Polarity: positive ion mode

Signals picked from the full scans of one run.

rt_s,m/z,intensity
198,186.089,8.7e4
198,226.092,8.2e4
198,291.095,6.6e4
199,152.071,3.5e5
199,423.129,2.2e5
199,451.137,1.0e5
199,477.091,9.2e4
199,792.588,6.8e4
199,287.056,6.4e4
201,219.097,3.1e5
201,245.076,2.5e5
201,397.113,2.2e5
201,375.049,8.9e4
201,273.071,8.4e4
201,134.060,8.3e4
201,725.529,6.9e4
201,114.068,6.8e4
201,196.126,6.4e4
202,95.060,5.1e5
202,523.205,1.2e5
202,271.044,1.0e5
202,156.077,9.4e4
202,260.076,9.0e4
202,185.101,8.9e4
202,271.109,8.4e4
202,118.050,7.9e4
202,692.557,6.3e4
202,462.073,6.0e4
204,214.071,3.1e5
204,153.066,6.5e4
205,100.076,6.2e4
205,269.074,5.2e4
207,289.072,4.0e5
207,101.071,3.2e5
207,399.113,1.1e5
207,439.136,9.9e4
207,497.190,9.4e4
207,284.294,6.7e4
207,535.110,5.5e4
208,168.066,2.5e5
